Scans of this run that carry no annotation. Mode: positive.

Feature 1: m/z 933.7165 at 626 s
207.0988,5.9;
525.3538,13.7;
526.3549,5.1;
597.3771,4.0;
621.4815,5.1;
653.4395,3.3;
711.4776,3.0;
804.5924,4.1;
805.5952,100.0;
806.6000,53.5;
807.6023,16.3;
933.7158,11.6

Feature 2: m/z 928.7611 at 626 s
95.0891,3.4;
109.1036,6.0;
135.1206,3.5;
149.1335,4.9;
151.1132,3.4;
161.1327,3.3;
163.1490,6.1;
207.0984,6.1;
243.2113,6.4;
244.2152,3.5;
245.2222,4.2;
261.2210,12.1;
263.2376,7.7;
277.2167,3.1;
337.2709,9.8;
503.3647,3.6;
525.3528,16.1;
597.3721,5.2;
597.4884,19.5;
598.4852,9.6;
599.5035,23.7;
600.5032,11.8;
601.5089,3.3;
613.4849,8.0;
621.4830,3.4;
653.4479,4.3;
804.5905,5.2;
805.5956,100.0;
806.6044,3.8;
839.6017,6.5;
840.6062,3.2

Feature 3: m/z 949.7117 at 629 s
317.2058,9.0;
335.2177,11.0;
485.3664,7.6;
501.3594,8.5;
553.3919,7.2;
565.3895,5.9;
585.3883,6.5;
635.4556,5.9;
637.4735,14.7;
638.4868,9.2;
651.4514,6.4;
653.4803,12.5;
654.4783,7.1;
669.4850,5.8;
696.4890,19.1;
709.4964,6.5;
710.5139,7.1;
779.5734,10.0;
780.5767,10.7;
797.5905,6.7;
809.5861,11.7;
810.5991,9.3;
819.6041,6.9;
820.6222,8.3;
821.5927,9.2;
831.6123,6.2;
833.6166,6.1;
859.6104,7.4;
860.6141,8.5;
861.6255,100.0;
862.6220,58.1;
863.6337,15.2;
931.7022,46.4;
932.7115,28.4;
947.6929,6.3;
949.7117,54.2

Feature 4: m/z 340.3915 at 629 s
177.1107,2.1;
198.2018,2.7;
216.2458,2.1;
226.2431,2.0;
250.2495,2.0;
254.2807,18.2;
272.2668,2.0;
272.2928,7.0;
282.3108,4.6;
310.3362,2.0;
340.3904,100.0

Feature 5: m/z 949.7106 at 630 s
317.2061,8.9;
319.2215,17.6;
335.2187,13.1;
485.3598,8.2;
501.3544,7.9;
635.4682,9.1;
637.4785,19.2;
651.4536,7.9;
653.4747,15.9;
669.4680,10.7;
670.4752,7.6;
696.5009,19.4;
697.4919,13.1;
709.4996,14.5;
765.5588,7.5;
779.5845,14.3;
780.5815,20.7;
781.5885,10.0;
797.5913,11.4;
809.5967,15.1;
810.5980,9.7;
819.6119,12.9;
820.6223,27.8;
821.6177,15.7;
834.6296,7.5;
837.6200,18.0;
838.6273,12.7;
849.6289,7.0;
861.6241,100.0;
862.6299,55.1;
863.6286,18.5;
864.6230,7.0;
931.6998,47.4;
932.7031,29.9;
933.7202,13.1;
949.7136,94.3

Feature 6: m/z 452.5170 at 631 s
129.1416,1.8;
195.1013,1.7;
198.2225,2.3;
200.2130,2.2;
200.2421,4.5;
214.1790,2.0;
228.2664,4.0;
266.1427,2.1;
282.2934,3.9;
284.3279,6.4;
285.3363,3.1;
300.3252,12.0;
310.3208,1.7;
340.3872,2.0;
346.7819,3.2;
353.4104,1.7;
452.5159,100.0

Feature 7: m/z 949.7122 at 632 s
317.2061,9.7;
319.2259,15.4;
335.2182,15.1;
485.3558,9.6;
585.3786,7.8;
635.4609,8.0;
637.4810,18.7;
653.4742,16.1;
654.4763,7.6;
669.4657,16.8;
696.4915,26.7;
697.4989,12.6;
709.4981,22.5;
710.5007,14.0;
723.5115,7.8;
724.5248,8.0;
765.5591,7.7;
779.5789,14.1;
780.5886,18.1;
781.5920,9.5;
797.5984,10.6;
809.5896,18.3;
810.5908,9.5;
819.6084,24.3;
820.6204,56.7;
821.6219,24.9;
822.6180,9.4;
837.6275,23.2;
838.6297,15.9;
861.6234,63.1;
862.6270,37.3;
863.6238,14.4;
931.6993,35.0;
932.7010,28.2;
933.7083,11.5;
949.7122,100.0

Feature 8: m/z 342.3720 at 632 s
99.1226,3.5;
107.0898,3.4;
116.9753,4.3;
156.1770,3.6;
211.0918,3.3;
221.9403,3.2;
240.2722,3.7;
254.2840,30.5;
255.2846,4.8;
272.2942,10.7;
273.2977,3.8;
282.3132,5.2;
310.3433,8.8;
340.3480,4.8;
340.3931,100.0

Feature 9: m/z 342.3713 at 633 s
142.1618,3.3;
254.2831,28.4;
256.3050,3.1;
272.2903,13.0;
282.3135,3.8;
340.3918,100.0;
342.3669,3.4

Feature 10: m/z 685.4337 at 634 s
145.1012,4.3;
173.1288,3.6;
177.1158,4.2;
190.1167,4.5;
197.0826,3.6;
287.0860,3.3;
303.2332,6.2;
354.4147,3.4;
615.4946,62.7;
616.4997,24.4;
617.4883,3.8;
685.4319,100.0

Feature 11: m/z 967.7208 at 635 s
317.2072,22.8;
335.2161,29.2;
473.2822,25.5;
501.3646,20.6;
541.3767,28.3;
544.3663,27.1;
573.3931,23.0;
585.3770,23.4;
613.4216,27.8;
653.4752,34.7;
655.4918,22.4;
695.4883,23.8;
707.5079,20.1;
709.4658,33.4;
712.4854,21.4;
713.4957,33.1;
714.5068,22.6;
725.4933,63.4;
749.4901,27.7;
753.5205,44.3;
766.6047,20.0;
777.5228,40.4;
778.5434,22.2;
819.5893,19.8;
839.5988,35.7;
840.6102,30.8;
865.6044,40.2;
866.6096,44.4;
877.6341,25.7;
879.6392,100.0;
880.6276,52.4;
881.6296,23.6;
949.6954,26.9;
950.7101,20.6;
965.6927,27.2;
967.7195,77.1

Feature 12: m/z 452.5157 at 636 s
100.1142,2.6;
135.1182,2.8;
196.2042,1.6;
200.2014,8.4;
200.2347,4.2;
201.0041,1.6;
201.2010,1.7;
201.2348,1.7;
203.0228,2.0;
228.2291,2.3;
228.2671,1.7;
266.2768,1.7;
277.1214,1.8;
282.3185,3.7;
284.3011,2.2;
284.3311,2.4;
298.3254,2.0;
300.3242,17.5;
301.3312,2.1;
354.4284,1.8;
422.4245,1.8;
450.3887,1.7;
452.5167,100.0

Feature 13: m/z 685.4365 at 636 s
109.1066,3.9;
173.1289,3.3;
181.1513,3.0;
191.0034,2.7;
295.2055,3.3;
352.3494,3.2;
433.3031,3.1;
440.3100,2.8;
615.4844,11.8;
616.4958,5.6;
685.4338,100.0

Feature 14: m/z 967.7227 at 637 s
181.0463,15.3;
319.2231,15.2;
335.2158,22.2;
337.1601,13.5;
473.2903,15.6;
485.3537,21.9;
529.3487,14.2;
541.3771,15.4;
557.3773,14.1;
601.3817,13.2;
623.3876,13.9;
624.3918,16.3;
653.4755,12.8;
695.4844,24.5;
707.4811,17.7;
708.4886,19.8;
709.4896,14.7;
713.4904,17.7;
725.4897,45.3;
726.4965,23.8;
739.5168,13.1;
753.5285,34.7;
754.5307,14.9;
766.5979,18.7;
777.5214,15.7;
795.5753,15.7;
837.5865,13.5;
839.5897,13.3;
861.6176,19.1;
862.6241,12.9;
865.6096,20.4;
879.6280,100.0;
880.6350,58.6;
881.6373,17.1;
949.7039,18.1;
967.7226,54.5

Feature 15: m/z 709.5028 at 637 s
141.1004,5.8;
163.1158,5.9;
182.0202,6.3;
214.1574,6.4;
326.2165,6.3;
339.2827,5.1;
359.2203,5.6;
359.2599,7.4;
361.2739,11.9;
368.3445,6.0;
411.3647,5.1;
491.2686,5.5;
495.2599,88.3;
496.2727,32.1;
548.5494,5.3;
551.3272,100.0;
552.3249,38.6;
607.3953,72.6;
608.3976,29.8;
614.4813,7.4;
641.4369,10.2;
641.5090,96.3;
642.5040,30.7;
643.5274,14.8;
644.5166,6.9;
653.5838,5.2;
663.4504,46.7;
664.4590,21.6;
665.4620,5.5

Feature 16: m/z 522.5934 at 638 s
207.2206,2.5;
251.0875,2.4;
256.2968,2.2;
268.2957,5.3;
269.3078,2.6;
270.3207,3.2;
272.2923,3.0;
284.3307,3.1;
285.3364,4.1;
296.3292,6.5;
297.3437,2.0;
310.3464,2.5;
328.3536,3.9;
352.3549,3.0;
352.3941,2.5;
354.4118,3.1;
355.4180,2.7;
370.3708,9.6;
371.3734,2.2;
422.3555,2.0;
520.5805,4.7;
522.5945,100.0

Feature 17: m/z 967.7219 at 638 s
253.0695,9.8;
335.2178,22.6;
401.2631,20.4;
449.2481,12.9;
473.2823,11.8;
485.3614,29.3;
501.3546,12.0;
505.2727,10.9;
517.3480,9.9;
529.3444,12.7;
560.3702,14.6;
561.3549,10.0;
573.3764,14.5;
601.3773,10.5;
624.4006,20.3;
641.4112,9.7;
653.4740,11.8;
695.4880,14.6;
707.4868,23.4;
708.4908,23.4;
709.4919,12.8;
712.4883,13.1;
725.4985,41.0;
726.4944,16.4;
753.5294,11.0;
766.6091,15.8;
767.6116,9.7;
795.5727,19.6;
796.5804,9.3;
861.6229,16.3;
879.6319,100.0;
880.6355,58.3;
881.6426,20.7;
949.7156,23.6;
950.7220,10.7;
967.7238,56.7

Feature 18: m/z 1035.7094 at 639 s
188.0774,13.8;
189.0905,8.6;
217.0852,17.1;
269.1107,23.0;
319.2267,10.7;
325.2092,100.0;
326.2137,24.9;
335.2206,10.9;
339.1894,38.7;
340.1920,11.7;
341.2047,68.1;
343.2257,13.7;
349.1481,10.6;
357.2042,16.8;
359.2177,17.2;
375.2497,8.5;
391.2444,12.6;
399.2449,30.4;
485.3516,9.1;
599.3906,11.6;
641.3924,8.3;
654.4453,8.8;
655.4849,17.4;
656.4984,9.7;
680.4902,8.6;
687.4768,12.5;
695.4841,15.3;
696.4866,8.7;
725.4955,9.1;
795.5585,10.2;
879.6324,18.1;
880.6328,20.9;
949.7178,10.7;
950.7122,10.6;
967.7206,25.1;
968.7321,17.2

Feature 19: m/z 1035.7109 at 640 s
137.0235,19.4;
217.0828,47.2;
227.1060,11.1;
269.1125,28.7;
325.2085,85.4;
326.2145,24.7;
335.2094,15.3;
339.1874,48.8;
341.2066,100.0;
342.2099,14.3;
343.2224,26.7;
357.1944,12.2;
359.2183,11.9;
365.1994,13.3;
391.2352,12.4;
393.2597,15.3;
399.2491,33.9;
415.2433,13.2;
489.2896,10.4;
547.3473,10.7;
559.3560,12.1;
586.3745,11.6;
600.4092,10.8;
613.3984,13.8;
619.4317,10.4;
655.4874,28.7;
656.4976,11.7;
669.4780,18.2;
687.4860,26.1;
688.4691,10.5;
695.4980,26.7;
879.6346,29.4;
880.6389,15.2;
949.6921,18.6;
967.7231,39.6;
968.7241,19.1

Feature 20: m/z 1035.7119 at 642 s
217.0806,41.1;
228.1143,31.2;
229.0800,42.6;
269.1093,14.7;
325.2112,100.0;
326.2110,17.4;
339.1917,45.3;
340.1995,14.1;
341.2052,58.2;
342.1997,23.5;
343.2232,32.2;
357.1979,30.3;
358.2029,13.4;
375.2417,12.2;
376.2649,15.3;
391.2417,20.0;
399.2463,61.5;
401.2597,17.1;
461.2788,11.9;
543.3818,13.7;
627.4639,16.8;
653.4728,21.5;
655.4990,20.9;
668.4692,12.9;
684.5068,15.3;
685.4778,20.3;
687.4827,24.8;
697.4657,13.5;
712.4808,11.9;
819.5740,12.8;
837.5933,16.8;
838.5999,22.4;
879.6191,21.5;
880.6408,18.9;
967.7240,37.1;
968.7344,23.0

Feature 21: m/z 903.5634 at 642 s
109.1045,5.6;
147.1152,5.6;
151.0924,6.3;
175.1593,5.4;
192.0615,6.7;
333.1837,7.7;
460.2261,12.7;
461.2322,11.1;
488.2345,6.8;
492.2552,16.4;
493.2553,13.9;
505.2219,8.1;
506.2374,12.3;
515.2365,6.3;
519.2376,25.9;
520.2468,100.0;
521.2454,21.3;
547.2924,13.8;
548.2771,18.3;
549.2792,10.2;
574.2540,6.6;
575.2654,26.1;
588.4391,5.9;
593.2737,12.2;
594.2424,5.4;
595.2643,5.9;
606.2805,78.4;
607.2902,46.8;
636.2701,5.8;
746.4044,5.6;
837.6161,5.9;
886.5659,21.1;
886.7087,5.6;
887.5582,12.6;
888.5557,6.2;
903.5706,58.7

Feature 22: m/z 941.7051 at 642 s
247.1292,7.7;
317.2090,7.4;
335.2182,19.8;
336.2175,6.8;
461.3561,8.1;
541.3890,17.3;
597.3689,7.8;
599.3936,7.1;
600.3990,7.2;
611.4581,10.9;
629.4778,15.3;
671.4777,9.5;
683.4843,12.7;
684.4900,13.4;
685.4794,7.1;
701.4929,26.0;
702.4961,13.8;
713.4931,12.4;
735.5114,6.7;
740.5911,13.5;
741.5905,9.1;
753.5284,13.4;
754.5296,7.9;
765.5265,56.4;
766.5297,33.2;
767.5325,6.9;
781.5285,8.3;
835.6046,48.4;
836.6092,26.7;
837.6069,6.9;
853.6177,100.0;
854.6201,50.7;
855.6230,18.3;
923.6970,13.4;
924.7033,7.3;
941.7036,17.4

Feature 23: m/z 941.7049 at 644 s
317.2082,10.3;
335.2184,19.6;
377.2666,7.2;
461.3588,14.0;
541.3833,14.9;
600.4031,7.0;
611.4626,6.6;
613.4063,6.5;
629.4729,17.7;
630.4772,8.1;
683.4850,13.6;
684.4928,11.7;
685.4894,8.8;
701.4966,32.7;
702.5000,12.9;
713.4968,15.1;
714.5003,7.4;
724.5264,8.5;
740.5927,15.9;
741.5347,8.3;
741.5871,7.4;
753.5290,11.2;
755.5739,7.7;
765.5269,46.5;
766.5303,20.8;
767.5339,6.3;
781.5226,6.3;
835.6073,40.0;
836.6096,27.9;
837.6147,7.4;
853.6161,100.0;
854.6209,49.0;
855.6227,15.3;
923.6943,20.0;
924.7007,8.9;
941.7046,19.3

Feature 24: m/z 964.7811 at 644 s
149.1343,10.4;
207.0996,11.4;
277.2139,11.4;
301.2102,11.6;
335.2195,16.4;
337.2734,10.2;
445.2568,10.1;
525.3563,20.1;
597.3771,13.2;
655.4905,11.7;
667.4573,10.9;
668.4573,12.5;
669.4670,12.2;
685.4603,66.8;
686.4706,18.2;
697.4663,19.2;
707.4822,11.4;
708.4880,10.6;
725.4965,100.0;
726.4966,26.3;
727.5054,16.4;
737.4929,11.3;
749.4948,31.1;
750.5084,12.8;
766.6139,13.8;
791.5440,18.2;
819.5724,25.9;
820.5794,16.1;
837.5853,65.5;
838.5870,26.3;
839.5941,23.6;
840.6058,10.7;
861.6172,20.8;
879.6312,87.7;
880.6359,33.2;
949.7123,18.4

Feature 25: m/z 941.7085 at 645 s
181.0464,10.9;
253.0665,13.1;
317.2075,14.3;
335.2177,22.4;
377.2674,16.2;
447.3441,12.2;
449.2867,12.9;
461.3585,24.8;
541.3871,19.0;
611.4654,12.3;
629.4789,21.6;
671.4807,11.6;
683.4863,16.2;
684.4938,16.8;
685.4930,11.1;
701.4987,40.9;
702.5003,19.0;
713.4969,20.3;
723.5190,12.2;
724.5231,24.5;
725.5314,14.4;
740.5953,25.7;
741.5301,27.5;
741.5864,11.1;
742.5320,15.0;
765.5289,27.2;
766.5347,12.7;
812.6128,12.1;
835.6050,39.1;
836.6116,22.4;
853.6174,100.0;
854.6242,45.2;
855.6251,17.5;
923.7004,25.8;
924.7001,12.3;
941.7050,30.0

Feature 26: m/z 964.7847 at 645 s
261.2244,14.6;
317.2086,9.8;
335.2194,17.4;
445.2608,10.2;
487.3748,15.1;
525.3583,9.8;
597.3806,10.3;
655.4894,17.5;
667.4586,17.0;
668.4641,10.9;
685.4663,30.6;
697.4802,14.5;
708.4937,11.0;
709.4988,17.8;
710.5115,10.2;
725.4968,79.7;
726.4977,23.2;
727.5171,37.1;
739.5099,12.5;
749.4987,10.0;
766.6068,15.3;
767.5477,12.2;
791.5453,33.1;
792.5506,10.5;
819.5783,13.9;
821.5940,14.2;
837.5881,28.5;
838.5992,11.9;
839.6066,38.1;
840.6001,18.1;
861.6230,34.2;
862.6242,17.2;
879.6324,100.0;
880.6406,35.6;
949.7108,21.3;
950.7190,9.2

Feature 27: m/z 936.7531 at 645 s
109.1032,15.5;
149.1351,22.9;
173.1232,17.2;
239.2396,29.0;
240.0661,19.9;
247.1302,15.3;
259.2045,15.4;
261.2242,27.3;
277.2206,19.5;
313.2657,19.9;
317.2086,16.8;
335.2196,28.7;
377.2655,19.9;
449.2932,15.8;
461.3561,27.2;
467.3754,20.4;
477.3416,19.2;
505.3534,31.3;
573.4883,19.5;
611.4676,21.7;
629.4799,33.4;
683.4935,30.5;
701.4972,36.1;
723.5047,28.1;
724.5244,23.2;
740.5986,23.0;
741.5303,29.2;
765.5339,29.3;
794.6068,15.4;
805.6081,20.7;
807.6014,22.4;
811.6070,18.7;
835.6069,18.8;
853.6161,100.0;
923.7068,15.7;
934.7106,18.0

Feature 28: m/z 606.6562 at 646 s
123.1189,4.5;
124.1251,4.6;
266.3014,4.6;
267.2710,18.0;
284.3291,4.4;
293.1383,4.9;
296.3248,14.0;
298.3192,5.3;
300.3354,4.6;
312.3735,5.6;
323.3323,6.5;
324.3597,10.5;
326.3831,5.0;
338.3848,4.8;
352.3470,6.8;
352.3943,4.4;
455.3698,4.7;
520.5876,4.9;
590.6661,4.5;
603.4600,6.6;
604.6751,9.4;
606.6540,100.0

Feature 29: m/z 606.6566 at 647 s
109.1067,3.6;
123.1245,3.2;
183.1269,3.1;
184.1663,3.2;
233.2287,3.5;
235.0090,2.8;
254.2912,3.1;
267.2603,11.3;
267.2883,3.2;
269.2771,3.7;
285.3373,3.0;
292.3129,3.2;
296.3277,4.9;
298.3157,3.6;
323.3276,6.4;
324.3231,3.0;
328.3532,3.0;
340.3930,2.9;
352.3926,9.0;
451.9831,3.0;
590.6473,5.0;
604.3777,4.8;
604.4451,6.0;
604.6465,5.3;
606.6592,100.0

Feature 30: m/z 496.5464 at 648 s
103.9787,6.7;
148.9851,7.2;
226.2589,7.6;
240.2677,9.0;
254.3024,7.1;
268.2943,9.7;
280.2933,5.6;
282.3229,14.9;
284.3286,10.5;
296.3329,7.5;
300.3241,82.9;
301.3252,15.3;
318.7917,6.3;
338.3706,6.9;
338.4059,8.5;
339.3782,7.3;
340.3569,9.1;
356.3840,8.0;
395.2803,7.9;
493.5189,6.9;
494.5662,100.0;
496.5421,33.1

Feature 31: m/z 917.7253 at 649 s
95.0907,4.9;
109.1041,4.2;
162.1343,7.8;
173.1322,4.6;
185.0119,3.9;
191.1587,4.1;
193.1554,4.6;
235.1377,4.3;
240.0633,4.0;
281.1246,4.1;
301.2163,6.1;
316.9523,4.0;
319.2230,23.1;
337.2758,5.3;
361.3243,3.8;
377.2516,4.2;
391.2756,4.5;
461.3649,4.5;
487.3737,9.3;
585.4933,5.0;
597.4861,9.1;
599.5037,5.5;
615.4765,5.7;
621.4986,6.3;
637.4723,20.5;
638.4651,5.0;
638.5119,4.5;
772.6185,4.8;
782.5910,4.7;
783.5925,3.8;
841.0847,4.3;
851.7148,7.6;
913.7411,3.7;
914.7427,5.4;
915.7239,8.2;
917.7159,100.0

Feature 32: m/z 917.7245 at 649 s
97.1064,5.4;
122.1115,3.0;
135.1087,3.3;
149.1362,5.7;
233.1897,3.4;
239.2347,3.2;
277.2210,3.0;
319.2259,8.9;
320.2251,4.6;
333.2042,3.0;
417.3078,3.7;
439.3798,4.7;
462.3688,3.3;
545.3442,3.2;
598.4941,6.6;
599.4918,8.3;
600.4936,3.2;
603.5202,4.0;
615.5203,3.0;
617.5068,3.1;
621.4835,4.1;
622.4929,4.9;
637.4838,25.9;
638.4818,5.8;
639.4880,5.4;
671.5019,3.2;
672.5198,3.5;
771.5966,5.5;
851.7152,6.6;
852.7019,4.3;
913.7744,4.1;
914.7651,6.7;
915.7142,6.7;
915.7980,4.1;
916.2062,3.9;
917.7225,100.0

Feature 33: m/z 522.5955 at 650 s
109.1000,2.8;
200.2133,2.7;
205.0246,3.2;
214.2538,5.7;
223.0942,3.5;
240.2418,2.8;
256.3056,2.7;
266.0632,3.0;
267.2412,2.6;
267.2653,3.9;
268.3035,8.1;
270.3093,7.8;
271.3201,3.3;
281.3070,2.8;
283.3143,2.9;
284.3297,4.8;
296.3457,3.0;
329.3830,3.1;
335.3029,4.0;
352.3540,3.5;
353.3491,4.1;
354.3750,3.6;
356.3923,3.3;
357.3467,2.6;
370.3694,5.9;
423.4369,2.8;
519.3672,2.7;
520.4788,3.2;
520.5818,10.5;
522.5931,100.0

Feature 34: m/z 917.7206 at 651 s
195.1056,5.0;
223.1682,2.5;
233.2256,2.5;
243.2054,3.7;
263.2221,2.7;
317.2079,3.1;
319.2190,15.0;
320.2220,3.2;
337.2666,4.8;
339.1885,2.7;
401.2798,2.8;
415.2896,3.1;
461.3578,2.8;
462.3702,3.1;
475.3041,3.0;
518.3832,2.9;
532.3717,3.4;
589.4536,3.1;
599.4886,4.8;
600.4949,5.3;
603.5223,3.7;
621.4823,5.3;
635.4727,2.7;
637.4769,14.5;
638.5001,4.5;
671.5240,3.2;
743.6278,2.9;
785.5330,2.6;
785.6577,3.0;
828.5919,3.1;
851.7023,5.1;
852.7083,3.5;
896.7345,2.9;
914.7484,4.8;
915.7018,4.0;
917.7230,100.0

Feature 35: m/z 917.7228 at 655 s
149.1326,1.9;
158.9684,2.1;
253.0728,2.1;
261.2184,1.6;
262.2085,2.1;
263.2357,2.0;
301.2074,1.9;
319.2252,10.7;
320.2286,2.5;
337.2315,1.6;
461.3675,3.3;
463.3812,2.0;
476.3035,2.0;
597.4962,3.6;
598.5029,2.3;
599.5142,5.9;
600.5082,3.3;
614.4819,1.8;
621.4788,3.2;
635.4638,1.8;
637.4819,15.5;
638.4796,5.4;
638.5263,3.1;
639.4871,3.2;
658.4802,2.1;
660.5097,1.8;
742.6103,2.4;
772.6108,1.7;
783.6180,1.8;
785.6049,2.5;
851.6945,3.2;
871.6010,1.8;
896.7183,1.7;
914.7679,4.1;
915.7017,3.3;
917.7238,100.0

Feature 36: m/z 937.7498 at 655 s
207.0964,16.0;
335.2232,29.4;
463.2903,16.0;
501.3514,29.1;
557.3693,17.6;
597.4741,19.7;
599.5009,17.5;
641.4816,16.2;
645.4695,22.6;
656.4874,17.2;
661.4507,20.0;
682.5208,22.1;
683.4911,20.0;
683.5215,23.6;
684.4921,49.3;
685.4915,20.4;
701.4960,100.0;
702.5043,21.4;
725.5033,28.5;
765.5970,21.4;
766.6060,20.6;
767.6019,28.2;
795.5765,56.0;
805.6080,17.9;
806.6060,17.2;
807.6103,41.1;
808.6099,33.3;
809.6146,22.3;
811.6484,21.1;
813.5827,66.1;
853.6193,16.1;
919.7884,16.6;
933.7310,19.7;
934.7195,36.2;
935.7202,28.8;
937.7378,51.5

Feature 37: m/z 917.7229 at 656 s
109.1061,1.7;
135.1155,1.5;
175.1501,1.6;
240.0609,3.1;
261.2197,2.5;
263.2374,3.5;
301.2169,3.5;
317.2040,1.9;
319.2252,23.1;
320.2252,6.0;
337.2331,1.5;
403.2793,1.7;
461.3522,2.9;
462.3679,2.5;
597.4789,3.3;
598.4951,2.6;
599.4980,7.8;
600.5069,3.0;
601.5294,1.5;
617.4785,1.5;
621.4930,5.3;
622.4854,2.7;
637.4829,21.5;
638.4860,10.6;
639.4931,3.8;
658.5228,1.9;
672.5256,1.7;
742.6177,1.6;
851.7092,3.9;
852.7059,2.5;
896.7265,1.5;
913.7502,2.7;
914.7491,2.7;
915.7065,5.6;
915.7991,1.7;
917.7228,100.0

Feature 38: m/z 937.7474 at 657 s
207.1015,16.3;
243.2099,10.2;
487.3793,8.8;
531.3586,7.6;
597.4796,9.7;
613.4317,8.4;
615.4318,12.4;
629.4597,7.8;
639.4963,8.3;
661.4628,11.5;
673.4671,18.2;
682.5110,12.9;
683.5220,7.6;
684.4959,10.0;
685.4628,100.0;
686.4765,14.6;
701.4794,15.0;
725.4838,10.6;
765.6010,8.5;
766.5995,11.0;
767.6194,8.8;
783.6113,7.8;
784.6105,8.6;
795.5877,24.6;
796.5905,11.7;
806.6404,7.5;
807.6067,21.6;
808.6367,11.8;
809.6184,12.1;
811.6556,12.4;
813.5870,48.4;
814.5909,10.2;
845.6287,7.6;
934.7197,8.7;
935.7374,8.0;
937.7446,33.3

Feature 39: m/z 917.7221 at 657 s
123.1190,1.9;
135.1162,2.2;
147.1223,1.7;
153.1301,1.5;
177.1690,1.6;
240.0661,1.7;
261.2226,2.0;
301.2155,3.9;
317.2204,2.1;
319.2249,19.9;
320.2256,4.9;
321.2262,1.5;
337.2815,1.7;
338.2659,1.3;
459.3511,1.4;
461.3675,1.5;
487.3839,1.4;
561.4198,1.9;
597.4867,2.4;
598.4949,2.6;
599.4965,5.0;
600.5189,2.6;
601.5253,2.1;
621.4814,5.0;
622.4860,3.2;
637.4825,21.8;
638.4821,7.8;
639.5087,1.5;
658.5220,1.5;
741.5999,1.4;
851.7021,2.8;
896.7291,1.5;
913.7444,2.4;
914.7500,2.5;
915.7238,6.2;
917.7201,100.0

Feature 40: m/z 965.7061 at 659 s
207.0992,13.4;
333.2034,13.3;
505.3894,5.4;
525.3579,10.4;
527.3668,15.4;
597.3684,5.4;
599.3952,8.8;
621.4851,7.3;
651.4570,7.4;
653.4348,6.7;
699.4806,5.7;
709.4973,5.8;
710.4888,7.3;
711.4787,100.0;
712.4868,36.3;
713.4809,9.6;
725.4818,8.2;
727.4673,10.4;
803.6149,13.5;
804.6249,9.8;
805.5999,58.4;
806.5978,36.2;
807.5985,9.1;
817.5916,5.3;
819.6096,26.2;
820.6136,17.3;
821.5878,19.7;
822.5942,9.4;
837.5919,5.4;
839.6045,46.3;
840.6033,14.1;
877.6178,10.8;
931.7021,13.1;
932.6998,5.6;
947.7009,5.4;
965.7074,48.8

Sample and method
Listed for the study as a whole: Trachymyrmex septentrionalis, Trichoderma sp. JKS1884
Instrument: maXis
Run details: time: day 4; treatment: PBS control; material: fungus garden; extract: dichloromethane:methanol 2:1
Title: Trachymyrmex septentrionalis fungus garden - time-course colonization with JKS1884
